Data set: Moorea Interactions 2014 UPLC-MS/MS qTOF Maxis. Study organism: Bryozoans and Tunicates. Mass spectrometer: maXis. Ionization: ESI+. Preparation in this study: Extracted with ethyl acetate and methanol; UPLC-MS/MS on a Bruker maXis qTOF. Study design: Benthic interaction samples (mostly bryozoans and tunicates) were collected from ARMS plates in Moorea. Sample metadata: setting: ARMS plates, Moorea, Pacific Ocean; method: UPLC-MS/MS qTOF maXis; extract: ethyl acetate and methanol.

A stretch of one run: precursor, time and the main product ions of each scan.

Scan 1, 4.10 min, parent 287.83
mz_array <- c(241.86, 178.73, 100.29, 193.64, 254.55, 234.58, 126.75, 183.66, 212.69, 270.72, 279.62, 73.01, 179.70, 262.53)
intensity_array <- c(1000, 553, 515, 495, 466, 437, 427, 398, 388, 369, 369, 359, 350, 320)

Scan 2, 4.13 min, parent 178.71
mz_array <- c(120.76, 100.79, 160.68, 135.86, 47.36, 134.73, 140.72, 101.79, 176.69, 146.77, 158.71, 152.71, 122.75, 49.22)
intensity_array <- c(1000, 587, 533, 511, 489, 446, 446, 435, 435, 413, 413, 402, 337, 283)

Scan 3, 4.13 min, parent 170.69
mz_array <- c(133.76, 134.72, 81.35, 116.74, 124.80, 138.73, 142.75, 152.71, 100.83, 97.83, 156.77, 110.22, 147.78, 130.79)
intensity_array <- c(1000, 742, 688, 602, 581, 581, 538, 527, 505, 495, 484, 473, 473, 462)

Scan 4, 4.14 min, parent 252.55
mz_array <- c(234.57, 198.61, 216.59, 252.55, 157.79, 231.84, 239.54, 212.75, 249.54, 131.60, 236.57, 118.04, 148.97, 202.63)
intensity_array <- c(1000, 520, 353, 308, 294, 253, 249, 244, 244, 235, 226, 222, 222, 222)

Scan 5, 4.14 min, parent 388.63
mz_array <- c(388.63, 243.53, 216.66, 195.67, 148.80, 319.39, 199.66, 125.10, 311.38, 302.96, 210.64, 194.16, 270.69, 320.38)
intensity_array <- c(1000, 309, 294, 289, 284, 284, 280, 270, 260, 255, 250, 245, 240, 240)

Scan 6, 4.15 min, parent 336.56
mz_array <- c(294.44, 251.51, 225.55, 292.42, 305.41, 309.41, 280.17, 200.23, 239.57, 140.70, 326.66, 269.99, 105.75, 261.45)
intensity_array <- c(1000, 565, 528, 509, 509, 491, 472, 463, 454, 426, 407, 389, 380, 380)

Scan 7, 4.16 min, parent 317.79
mz_array <- c(255.85, 317.79, 72.99, 101.93, 156.29, 134.73, 158.33, 232.56, 288.92, 158.67, 230.56, 269.47, 150.74, 173.28)
intensity_array <- c(1000, 607, 387, 387, 376, 312, 312, 306, 301, 295, 295, 295, 283, 283)

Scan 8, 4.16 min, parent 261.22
mz_array <- c(236.57, 200.60, 221.83, 193.29, 231.76, 254.55, 183.69, 208.62, 176.84, 217.60, 204.80, 66.41, 199.87, 234.58)
intensity_array <- c(1000, 598, 470, 462, 436, 436, 427, 427, 410, 393, 385, 376, 367, 351)

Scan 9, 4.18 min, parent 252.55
mz_array <- c(234.57, 198.61, 199.61, 252.55, 180.63, 190.94, 151.81, 165.67, 217.59, 136.72, 98.84, 119.24, 201.47, 122.66)
intensity_array <- c(1000, 785, 710, 673, 589, 570, 523, 505, 505, 468, 458, 458, 458, 449)

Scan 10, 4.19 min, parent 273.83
mz_array <- c(234.57, 170.33, 199.84, 158.33, 216.59, 253.57, 166.31, 81.42, 203.30, 198.65, 216.62, 268.69, 134.73, 162.68)
intensity_array <- c(1000, 542, 519, 504, 465, 465, 419, 395, 395, 387, 387, 387, 380, 372)

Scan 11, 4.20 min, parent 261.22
mz_array <- c(235.58, 213.87, 226.56, 106.91, 96.80, 232.60, 167.57, 213.60, 175.84, 202.77, 244.41, 212.57, 248.54, 193.62)
intensity_array <- c(1000, 885, 750, 615, 604, 593, 573, 573, 562, 531, 531, 500, 500, 489)

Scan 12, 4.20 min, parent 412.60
mz_array <- c(118.90, 298.40, 323.32, 316.34, 350.31, 186.84, 70.00, 306.36, 236.80, 186.67, 300.67, 134.86, 353.81, 368.30)
intensity_array <- c(1000, 583, 563, 553, 524, 485, 456, 456, 447, 437, 437, 417, 417, 408)

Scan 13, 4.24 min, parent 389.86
mz_array <- c(195.16, 188.16, 237.59, 287.46, 211.73, 200.85, 170.81, 255.44, 134.73, 170.08, 363.37, 359.69, 101.79, 276.45)
intensity_array <- c(1000, 578, 569, 523, 477, 468, 459, 422, 404, 404, 395, 385, 376, 376)

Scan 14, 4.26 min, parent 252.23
mz_array <- c(234.57, 221.28, 216.59, 198.61, 203.30, 250.73, 97.84, 60.39, 208.60, 189.29, 218.58, 176.13, 208.63, 234.24)
intensity_array <- c(1000, 741, 726, 645, 422, 407, 400, 370, 370, 363, 363, 348, 348, 348)

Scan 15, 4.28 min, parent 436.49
mz_array <- c(436.49, 350.47, 350.33, 320.36, 359.30, 178.30, 378.73, 379.54, 312.39, 261.58, 379.24, 329.44, 430.58, 302.45)
intensity_array <- c(1000, 517, 500, 483, 483, 474, 474, 474, 466, 448, 440, 414, 405, 396)

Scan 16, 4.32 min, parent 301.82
mz_array <- c(194.60, 146.84, 113.81, 226.56, 90.91, 148.86, 210.26, 218.04, 231.55, 248.71, 256.43, 136.77, 172.26, 242.52)
intensity_array <- c(1000, 606, 542, 542, 532, 521, 500, 500, 500, 489, 489, 468, 468, 468)

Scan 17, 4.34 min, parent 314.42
mz_array <- c(294.45, 276.47, 261.07, 312.44, 140.67, 271.99, 172.69, 240.55, 290.17, 231.54, 236.77, 293.77, 228.59, 297.43)
intensity_array <- c(1000, 667, 592, 483, 475, 467, 458, 425, 400, 392, 383, 383, 366, 342)

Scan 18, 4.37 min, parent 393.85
mz_array <- c(195.17, 175.83, 196.16, 194.17, 199.65, 339.34, 350.81, 272.43, 148.78, 155.70, 307.56, 149.78, 329.37, 338.92)
intensity_array <- c(1000, 411, 393, 379, 320, 292, 233, 224, 219, 219, 219, 210, 210, 210)

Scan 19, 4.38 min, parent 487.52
mz_array <- c(487.52, 392.20, 143.82, 447.15, 469.54, 318.62, 159.87, 387.23, 243.72, 485.00, 413.61, 377.80, 428.16, 429.17)
intensity_array <- c(1000, 239, 140, 140, 140, 129, 127, 124, 122, 122, 119, 117, 112, 112)

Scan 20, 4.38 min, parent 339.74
mz_array <- c(296.45, 320.39, 192.79, 77.20, 274.45, 106.92, 148.72, 228.91, 99.92, 223.75, 255.92, 281.44, 320.87, 194.26)
intensity_array <- c(1000, 660, 629, 577, 526, 495, 495, 474, 464, 464, 464, 454, 423, 381)

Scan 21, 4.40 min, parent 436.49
mz_array <- c(436.49, 182.78, 135.41, 316.65, 280.89, 274.63, 373.61, 285.41, 342.34, 430.18, 436.55, 311.38, 317.41, 332.33)
intensity_array <- c(1000, 421, 354, 348, 329, 317, 274, 268, 262, 256, 256, 250, 250, 250)

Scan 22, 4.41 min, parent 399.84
mz_array <- c(230.65, 231.64, 231.14, 376.33, 232.15, 238.63, 321.43, 194.17, 291.96, 377.33, 395.38, 305.44, 159.78, 196.17)
intensity_array <- c(1000, 629, 593, 550, 317, 312, 302, 280, 265, 265, 265, 254, 249, 249)

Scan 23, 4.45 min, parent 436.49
mz_array <- c(436.49, 284.41, 58.13, 378.23, 380.92, 329.30, 368.26, 346.86, 266.36, 105.91, 302.41, 338.55, 387.46, 399.24)
intensity_array <- c(1000, 468, 444, 436, 436, 411, 403, 395, 379, 363, 363, 363, 363, 363)

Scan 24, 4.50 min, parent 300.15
mz_array <- c(260.50, 186.31, 250.65, 87.94, 221.28, 269.50, 276.07, 261.72, 180.29, 186.79, 210.28, 261.00, 261.99, 84.97)
intensity_array <- c(1000, 819, 771, 710, 674, 674, 663, 650, 614, 614, 614, 614, 603, 578)

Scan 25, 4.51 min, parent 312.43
mz_array <- c(312.70, 275.96, 276.46, 210.26, 221.05, 176.78, 294.45, 141.76, 234.53, 289.16, 214.57, 309.64, 54.90, 130.87)
intensity_array <- c(1000, 348, 343, 332, 332, 315, 293, 287, 276, 276, 265, 265, 260, 260)

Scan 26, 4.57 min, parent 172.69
mz_array <- c(138.73, 129.80, 118.37, 164.71, 78.52, 147.78, 118.74, 124.77, 156.71, 116.74, 134.73, 157.82, 88.84, 152.35)
intensity_array <- c(1000, 761, 609, 554, 533, 500, 489, 489, 478, 446, 446, 446, 424, 424)

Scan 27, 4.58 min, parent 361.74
mz_array <- c(299.81, 300.82, 339.34, 146.86, 274.46, 152.09, 232.52, 237.87, 252.79, 289.17, 264.61, 136.82, 283.15, 124.83)
intensity_array <- c(1000, 624, 463, 403, 362, 349, 349, 349, 349, 342, 335, 322, 322, 315)

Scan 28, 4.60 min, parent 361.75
mz_array <- c(299.82, 361.64, 276.59, 338.36, 289.16, 361.73, 126.42, 248.52, 256.38, 227.80, 255.90, 186.78, 286.66, 213.82)
intensity_array <- c(1000, 486, 346, 324, 296, 291, 274, 274, 274, 246, 240, 235, 235, 229)

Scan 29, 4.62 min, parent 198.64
mz_array <- c(174.69, 176.70, 138.73, 156.71, 120.76, 175.69, 122.75, 158.71, 175.18, 87.60, 194.59, 106.82, 140.73, 95.72)
intensity_array <- c(1000, 666, 487, 377, 335, 326, 322, 301, 229, 224, 224, 216, 216, 208)

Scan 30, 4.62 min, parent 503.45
mz_array <- c(503.46, 455.74, 162.58, 233.76, 238.71, 320.38, 328.91, 411.62, 400.20, 298.64, 332.33, 232.81, 401.39, 408.15)
intensity_array <- c(1000, 443, 397, 389, 389, 374, 359, 351, 344, 336, 336, 328, 328, 313)

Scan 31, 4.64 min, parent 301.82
mz_array <- c(105.92, 301.83, 192.30, 126.31, 187.80, 235.75, 280.69, 50.60, 230.77, 131.85, 162.67, 196.82, 131.33, 245.70)
intensity_array <- c(1000, 737, 653, 642, 600, 589, 568, 558, 558, 537, 537, 537, 526, 505)

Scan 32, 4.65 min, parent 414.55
mz_array <- c(118.90, 310.58, 157.85, 157.87, 168.83, 323.88, 294.72, 330.10, 386.25, 225.53, 270.48, 132.87, 232.47, 269.48)
intensity_array <- c(1000, 500, 490, 490, 472, 453, 434, 434, 425, 406, 406, 396, 396, 396)

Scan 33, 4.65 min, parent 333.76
mz_array <- c(294.46, 131.89, 285.82, 253.20, 276.47, 146.88, 140.97, 124.01, 298.42, 207.72, 258.49, 300.42, 270.85, 308.42)
intensity_array <- c(1000, 719, 573, 554, 554, 524, 495, 466, 457, 447, 447, 447, 437, 437)

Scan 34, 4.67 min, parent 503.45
mz_array <- c(503.46, 386.28, 484.02, 408.75, 406.74, 323.34, 354.56, 293.39, 272.61, 390.71, 428.15, 188.82, 460.00, 372.24)
intensity_array <- c(1000, 624, 555, 505, 495, 485, 485, 475, 465, 456, 456, 446, 446, 436)

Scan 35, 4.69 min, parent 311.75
mz_array <- c(294.45, 280.45, 179.31, 282.87, 194.64, 210.77, 98.89, 106.91, 130.87, 258.48, 269.49, 190.80, 178.82, 237.56)
intensity_array <- c(1000, 677, 645, 634, 624, 613, 581, 570, 559, 538, 495, 484, 473, 473)

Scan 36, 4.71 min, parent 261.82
mz_array <- c(213.87, 137.91, 200.60, 198.62, 116.35, 158.86, 87.94, 144.34, 108.24, 161.75, 214.88, 245.03, 141.79, 152.78)
intensity_array <- c(1000, 324, 282, 263, 215, 196, 192, 189, 186, 186, 186, 176, 173, 173)

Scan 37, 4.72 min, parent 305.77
mz_array <- c(213.87, 257.83, 269.49, 149.76, 60.39, 160.82, 131.89, 103.01, 189.12, 117.90, 182.58, 305.77, 99.92, 214.87)
intensity_array <- c(1000, 599, 416, 394, 387, 350, 343, 328, 328, 321, 321, 299, 292, 292)

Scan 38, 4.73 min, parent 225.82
mz_array <- c(120.76, 156.72, 174.71, 140.74, 184.67, 192.65, 157.72, 49.69, 118.90, 166.69, 157.66, 182.65, 86.81, 148.69)
intensity_array <- c(1000, 665, 620, 575, 507, 433, 396, 388, 381, 381, 351, 351, 299, 299)

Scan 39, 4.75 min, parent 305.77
mz_array <- c(213.88, 217.05, 234.54, 281.69, 161.86, 258.99, 155.92, 100.81, 110.80, 96.91, 158.86, 133.89, 234.58, 222.25)
intensity_array <- c(1000, 481, 481, 435, 405, 405, 382, 374, 366, 351, 344, 336, 336, 321)

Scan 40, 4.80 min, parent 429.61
mz_array <- c(208.80, 412.62, 252.74, 172.75, 226.79, 198.81, 304.12, 411.65, 240.81, 297.92, 315.69, 321.75, 172.82, 258.53)
intensity_array <- c(1000, 559, 542, 508, 508, 500, 475, 475, 458, 449, 441, 441, 424, 424)

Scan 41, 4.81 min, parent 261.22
mz_array <- c(243.24, 252.23, 230.27, 113.80, 234.75, 203.29, 184.28, 140.80, 174.82, 205.27, 252.73, 181.32, 109.24, 245.23)
intensity_array <- c(1000, 693, 500, 460, 431, 371, 361, 332, 322, 317, 307, 302, 297, 297)

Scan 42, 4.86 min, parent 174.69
mz_array <- c(156.73, 107.29, 142.75, 138.28, 153.84, 91.28, 138.73, 164.72, 56.04, 156.71, 158.72, 174.69, 105.92, 45.08)
intensity_array <- c(1000, 611, 611, 600, 533, 522, 478, 467, 433, 422, 378, 378, 367, 322)

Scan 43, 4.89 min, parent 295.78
mz_array <- c(257.57, 260.50, 138.82, 276.46, 176.84, 199.55, 268.69, 256.49, 77.74, 232.56, 138.85, 158.67, 226.32, 242.52)
intensity_array <- c(1000, 616, 604, 583, 517, 462, 451, 439, 428, 418, 407, 407, 407, 396)

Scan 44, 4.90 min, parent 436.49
mz_array <- c(436.49, 281.95, 384.21, 302.64, 305.44, 429.04, 309.51, 328.14, 97.95, 250.20, 283.50, 278.47, 280.54, 316.94)
intensity_array <- c(1000, 152, 142, 140, 135, 125, 118, 118, 114, 112, 110, 106, 106, 99)

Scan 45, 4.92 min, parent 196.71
mz_array <- c(138.73, 174.69, 174.71, 120.76, 156.71, 183.66, 166.70, 118.78, 135.72, 148.72, 124.81, 129.87, 152.71, 157.72)
intensity_array <- c(1000, 596, 578, 538, 370, 347, 301, 295, 289, 289, 283, 260, 254, 243)

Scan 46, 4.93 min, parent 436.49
mz_array <- c(436.50, 217.07, 149.89, 330.45, 311.39, 396.25, 196.36, 253.51, 338.46, 359.30, 198.71, 365.64, 411.20, 128.90)
intensity_array <- c(1000, 201, 169, 169, 166, 160, 156, 153, 153, 147, 141, 141, 141, 137)

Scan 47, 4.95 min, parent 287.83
mz_array <- c(200.76, 239.56, 142.77, 231.56, 268.49, 269.85, 111.81, 115.88, 222.55, 241.86, 131.83, 166.71, 225.89, 95.20)
intensity_array <- c(1000, 583, 573, 542, 542, 542, 531, 521, 511, 511, 490, 490, 490, 479)

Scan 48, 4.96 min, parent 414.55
mz_array <- c(118.89, 134.87, 370.25, 200.76, 118.23, 411.69, 350.32, 203.75, 192.69, 290.93, 124.90, 260.69, 364.26, 119.90)
intensity_array <- c(1000, 514, 377, 343, 332, 297, 286, 274, 269, 269, 257, 257, 251, 246)

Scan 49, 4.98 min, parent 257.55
mz_array <- c(198.60, 234.56, 150.69, 160.79, 213.75, 174.19, 176.76, 194.60, 214.28, 152.78, 198.58, 158.74, 128.25, 212.58)
intensity_array <- c(1000, 664, 627, 518, 509, 500, 500, 491, 482, 455, 455, 436, 427, 418)

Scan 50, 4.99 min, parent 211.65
mz_array <- c(124.78, 158.73, 172.69, 176.70, 133.77, 138.09, 164.69, 172.48, 134.76, 128.78, 148.87, 194.68, 122.76, 125.78)
intensity_array <- c(1000, 373, 373, 361, 354, 354, 342, 329, 285, 266, 266, 266, 259, 259)

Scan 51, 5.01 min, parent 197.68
mz_array <- c(174.69, 156.71, 176.69, 138.74, 51.63, 192.67, 158.71, 106.82, 146.84, 149.79, 134.72, 120.76, 129.75, 159.74)
intensity_array <- c(1000, 853, 230, 214, 204, 201, 182, 179, 172, 172, 166, 156, 156, 150)

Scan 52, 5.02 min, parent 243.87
mz_array <- c(200.63, 74.29, 230.56, 57.27, 142.87, 156.73, 177.73, 107.95, 157.82, 230.52, 180.66, 59.01, 214.58, 209.60)
intensity_array <- c(1000, 652, 598, 521, 489, 489, 489, 478, 467, 456, 446, 424, 424, 413)

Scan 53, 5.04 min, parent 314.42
mz_array <- c(280.51, 112.85, 105.92, 299.92, 112.89, 311.77, 222.71, 255.86, 294.45, 173.02, 294.40, 182.75, 286.18, 296.44)
intensity_array <- c(1000, 910, 895, 895, 835, 821, 806, 791, 776, 761, 731, 716, 686, 671)

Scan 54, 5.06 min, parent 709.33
mz_array <- c(436.49, 437.50, 516.03, 536.02, 606.85, 270.66, 127.49, 567.86, 707.28, 238.76, 371.15, 228.70, 519.93, 309.77)
intensity_array <- c(1000, 730, 390, 369, 354, 347, 340, 340, 326, 298, 298, 291, 291, 284)

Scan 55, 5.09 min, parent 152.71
mz_array <- c(152.71, 134.73, 81.26, 134.72, 116.74, 136.72)
intensity_array <- c(1000, 553, 421, 342, 333, 324)

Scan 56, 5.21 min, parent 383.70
mz_array <- c(383.69, 178.33, 341.69, 306.93, 330.68, 231.75, 344.76, 352.80, 193.82, 295.65, 263.52, 174.75, 266.05, 251.66)
intensity_array <- c(1000, 283, 259, 254, 249, 244, 239, 239, 229, 224, 219, 215, 210, 205)

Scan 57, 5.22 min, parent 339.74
mz_array <- c(339.74, 194.60, 162.89, 269.48, 239.87, 309.42, 228.73, 182.79, 246.75, 219.42, 260.45, 326.42, 183.72, 224.55)
intensity_array <- c(1000, 566, 549, 540, 522, 504, 496, 469, 451, 434, 416, 416, 407, 407)

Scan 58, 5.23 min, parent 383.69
mz_array <- c(383.69, 139.82, 108.61, 346.67, 97.84, 272.46, 261.01, 272.02, 278.42, 290.44, 356.64, 380.51, 276.74, 346.81)
intensity_array <- c(1000, 605, 569, 504, 477, 477, 449, 440, 431, 431, 413, 404, 395, 395)

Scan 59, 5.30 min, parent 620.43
mz_array <- c(620.42, 101.91, 436.50, 376.40, 97.90, 442.53, 197.81, 184.71, 526.44, 134.79, 266.63, 461.04, 162.74, 190.80)
intensity_array <- c(1000, 175, 168, 165, 159, 156, 143, 140, 140, 133, 133, 133, 130, 130)

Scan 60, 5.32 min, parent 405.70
mz_array <- c(299.81, 343.76, 405.71, 300.81, 339.34, 145.88, 266.50, 229.28, 297.93, 344.76, 357.29, 131.89, 270.48, 315.75)
intensity_array <- c(1000, 426, 346, 214, 151, 147, 135, 130, 130, 127, 123, 120, 120, 118)

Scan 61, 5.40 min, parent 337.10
mz_array <- c(276.47, 295.45, 248.22, 294.44, 245.22, 280.66, 316.39, 261.00, 278.47, 241.73, 164.79, 314.42, 224.75, 222.90)
intensity_array <- c(1000, 1000, 670, 670, 574, 574, 564, 542, 532, 521, 500, 500, 489, 479)

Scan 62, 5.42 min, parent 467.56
mz_array <- c(183.78, 103.94, 125.82, 301.46, 390.73, 391.22, 404.20, 358.29, 392.20, 411.37, 428.15, 184.84, 127.86, 382.56)
intensity_array <- c(1000, 548, 417, 357, 352, 332, 286, 281, 281, 281, 281, 276, 271, 271)

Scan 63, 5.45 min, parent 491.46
mz_array <- c(220.58, 183.78, 155.79, 103.94, 432.16, 488.52, 366.65, 431.56, 103.61, 414.19, 103.98, 83.35, 350.31, 218.76)
intensity_array <- c(1000, 885, 667, 635, 593, 583, 573, 573, 562, 562, 552, 500, 500, 489)

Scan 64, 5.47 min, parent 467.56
mz_array <- c(183.78, 103.94, 294.92, 266.66, 292.44, 113.88, 49.48, 66.58, 285.72, 295.71, 398.73, 210.88, 449.61, 106.92)
intensity_array <- c(1000, 279, 226, 194, 194, 191, 180, 180, 180, 180, 177, 173, 173, 163)

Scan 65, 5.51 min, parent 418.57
mz_array <- c(418.57, 182.90, 234.68, 354.78, 170.69, 104.90, 225.10, 342.63, 176.81, 277.67, 309.75, 371.27, 143.85, 357.29)
intensity_array <- c(1000, 579, 570, 562, 535, 526, 509, 500, 474, 448, 439, 439, 403, 403)

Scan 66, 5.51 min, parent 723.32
mz_array <- c(436.49, 437.49, 438.50, 202.41, 218.82, 492.70, 505.33, 585.85, 436.19, 665.66, 204.80, 636.21, 310.78, 309.78)
intensity_array <- c(1000, 325, 102, 85, 80, 80, 75, 75, 72, 68, 66, 66, 65, 62)

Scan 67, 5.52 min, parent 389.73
mz_array <- c(389.74, 327.80, 360.30, 217.66, 248.76, 251.54, 329.36, 365.19, 240.74, 215.83, 387.63, 206.78, 339.81, 256.72)
intensity_array <- c(1000, 802, 509, 483, 483, 431, 422, 422, 405, 396, 396, 379, 379, 371)

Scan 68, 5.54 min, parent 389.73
mz_array <- c(327.80, 131.89, 283.84, 389.74, 148.79, 185.61, 206.67, 275.42, 284.43, 266.69, 295.39, 144.87, 151.29, 336.58)
intensity_array <- c(1000, 957, 750, 717, 620, 576, 576, 576, 554, 511, 500, 489, 478, 478)

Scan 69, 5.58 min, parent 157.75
mz_array <- c(133.77, 143.76, 124.78, 157.71, 138.73, 116.76, 154.70, 116.74, 117.19, 134.72, 75.84)
intensity_array <- c(1000, 500, 385, 385, 320, 312, 262, 254, 238, 238, 229)

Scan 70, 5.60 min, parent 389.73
mz_array <- c(327.80, 389.73, 284.84, 288.65, 269.50, 257.79, 251.34, 356.63, 165.84, 179.86, 243.69, 259.72, 283.44, 145.88)
intensity_array <- c(1000, 391, 332, 304, 255, 232, 223, 223, 214, 209, 209, 209, 205, 200)

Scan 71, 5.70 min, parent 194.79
mz_array <- c(120.83, 156.69, 118.83, 170.83, 138.73, 77.82, 141.73, 95.90, 104.83, 158.86, 136.71, 174.69, 120.76, 118.74)
intensity_array <- c(1000, 455, 448, 433, 410, 343, 313, 299, 299, 284, 276, 269, 261, 254)

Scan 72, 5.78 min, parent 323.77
mz_array <- c(94.94, 206.55, 254.96, 218.76, 278.99, 192.58, 314.40, 138.78, 252.50, 122.92, 92.92, 138.30, 160.77, 182.78)
intensity_array <- c(1000, 629, 587, 577, 557, 495, 474, 464, 464, 454, 443, 443, 443, 443)

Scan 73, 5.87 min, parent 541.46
mz_array <- c(183.78, 184.78, 124.80, 428.18, 89.32, 126.95, 398.23, 368.39, 184.57, 370.82, 394.86, 162.69, 436.49, 440.60)
intensity_array <- c(1000, 288, 251, 195, 186, 177, 177, 173, 167, 158, 158, 152, 149, 149)

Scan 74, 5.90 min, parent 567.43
mz_array <- c(183.78, 508.45, 368.27, 507.43, 529.45, 292.58, 564.33, 498.53, 119.94, 267.17, 304.67, 437.99, 491.99, 138.30)
intensity_array <- c(1000, 139, 132, 118, 113, 111, 111, 109, 101, 101, 101, 101, 101, 99)

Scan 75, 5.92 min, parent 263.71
mz_array <- c(130.79, 234.57, 129.82, 138.31, 154.84, 232.76, 245.57, 200.29, 202.78, 147.30, 239.65, 238.61, 69.80, 135.72)
intensity_array <- c(1000, 813, 719, 698, 656, 646, 594, 552, 552, 531, 531, 511, 500, 479)

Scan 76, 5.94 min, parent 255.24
mz_array <- c(216.59, 234.57, 235.56, 168.54, 117.75, 138.31, 120.91, 180.67, 203.59, 183.78, 252.55, 205.71, 128.89, 158.88)
intensity_array <- c(1000, 877, 667, 622, 611, 611, 589, 578, 578, 544, 544, 533, 522, 500)

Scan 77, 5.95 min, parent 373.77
mz_array <- c(311.83, 373.76, 355.78, 288.12, 107.85, 128.88, 156.85, 282.58, 323.81, 136.84, 124.80, 149.87, 132.84, 130.88)
intensity_array <- c(1000, 717, 595, 332, 268, 259, 254, 244, 239, 234, 229, 224, 215, 210)

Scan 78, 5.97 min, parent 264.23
mz_array <- c(138.31, 230.56, 244.54, 103.94, 79.20, 157.29, 142.30, 146.79, 250.19, 114.50, 120.33, 101.94, 183.78, 73.01)
intensity_array <- c(1000, 669, 480, 426, 419, 419, 372, 372, 372, 365, 365, 344, 344, 338)

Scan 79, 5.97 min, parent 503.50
mz_array <- c(444.53, 445.52, 103.94, 161.06, 402.70, 298.78, 131.90, 371.58, 420.15, 176.64, 270.81, 382.32, 190.74, 290.44)
intensity_array <- c(1000, 450, 398, 284, 280, 270, 265, 261, 261, 256, 251, 251, 246, 246)

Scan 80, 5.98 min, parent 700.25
mz_array <- c(700.24, 640.44, 547.35, 639.43, 227.70, 352.08, 162.88, 226.74, 103.95, 377.74, 446.49, 566.32, 120.77, 484.37)
intensity_array <- c(1000, 707, 552, 526, 457, 448, 422, 396, 388, 371, 362, 354, 345, 336)

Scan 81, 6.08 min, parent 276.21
mz_array <- c(157.29, 129.32, 138.31, 234.57, 183.78, 184.33, 273.84, 192.83, 148.29, 234.57, 203.03, 112.81, 267.22, 140.32)
intensity_array <- c(1000, 779, 683, 580, 497, 497, 469, 448, 400, 393, 379, 373, 373, 359)

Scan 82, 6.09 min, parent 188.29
mz_array <- c(155.83, 164.82, 128.86, 176.81, 165.33, 119.89, 155.71, 152.49, 154.71, 49.98, 137.33, 114.87, 84.36, 158.70)
intensity_array <- c(1000, 519, 344, 344, 337, 331, 312, 306, 275, 269, 262, 256, 244, 244)

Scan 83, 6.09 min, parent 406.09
mz_array <- c(276.21, 316.63, 276.71, 103.94, 345.09, 334.62, 267.23, 248.77, 166.28, 232.78, 383.39, 76.62, 268.70, 277.20)
intensity_array <- c(1000, 982, 842, 781, 658, 588, 579, 570, 544, 491, 491, 482, 465, 465)

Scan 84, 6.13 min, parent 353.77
mz_array <- c(353.77, 337.80, 105.92, 335.79, 338.80, 93.76, 293.85, 309.81, 101.93, 120.91, 250.72, 311.84, 144.83, 255.73)
intensity_array <- c(1000, 328, 281, 211, 191, 181, 181, 181, 177, 177, 174, 174, 167, 167)

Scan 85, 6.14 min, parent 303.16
mz_array <- c(138.31, 103.94, 150.30, 183.78, 249.54, 239.72, 223.25, 158.30, 139.32, 263.17, 302.77, 99.17, 159.28, 239.60)
intensity_array <- c(1000, 990, 765, 765, 765, 735, 714, 684, 663, 622, 612, 602, 602, 581)

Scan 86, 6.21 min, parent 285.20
mz_array <- c(103.94, 183.78, 172.67, 226.57, 157.29, 149.30, 243.57, 166.28, 132.89, 148.29, 153.29, 262.23, 138.31, 154.82)
intensity_array <- c(1000, 724, 503, 462, 455, 421, 414, 400, 365, 359, 359, 352, 345, 345)

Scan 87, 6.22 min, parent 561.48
mz_array <- c(561.47, 103.94, 142.88, 260.76, 350.02, 237.17, 435.07, 398.66, 511.56, 104.95, 132.89, 314.11, 546.35, 157.68)
intensity_array <- c(1000, 227, 214, 214, 207, 197, 193, 180, 176, 173, 173, 173, 173, 169)

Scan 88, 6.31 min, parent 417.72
mz_array <- c(311.83, 355.78, 417.72, 356.79, 312.83, 306.38, 116.64, 314.35, 399.73, 310.16, 359.62, 124.80, 398.69, 248.81)
intensity_array <- c(1000, 626, 603, 174, 156, 118, 111, 111, 111, 103, 103, 101, 101, 99)

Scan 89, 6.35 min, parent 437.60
mz_array <- c(265.86, 266.86, 283.83, 379.47, 138.31, 181.77, 281.00, 370.59, 225.23, 259.52, 154.76, 202.76, 242.68, 313.56)
intensity_array <- c(1000, 228, 219, 164, 156, 153, 153, 153, 147, 144, 135, 135, 135, 135)

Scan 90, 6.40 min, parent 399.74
mz_array <- c(337.80, 399.74, 339.81, 250.76, 379.32, 138.80, 228.62, 314.61, 383.78, 99.95, 296.13, 338.80, 187.86, 216.06)
intensity_array <- c(1000, 743, 291, 185, 185, 178, 168, 168, 168, 162, 162, 162, 158, 158)

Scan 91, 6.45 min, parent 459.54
mz_array <- c(416.57, 176.71, 336.73, 459.65, 108.85, 157.28, 157.84, 236.36, 417.17, 300.14, 119.71, 119.88, 329.37, 368.77)
intensity_array <- c(1000, 976, 632, 632, 448, 448, 448, 440, 432, 424, 416, 416, 400, 392)
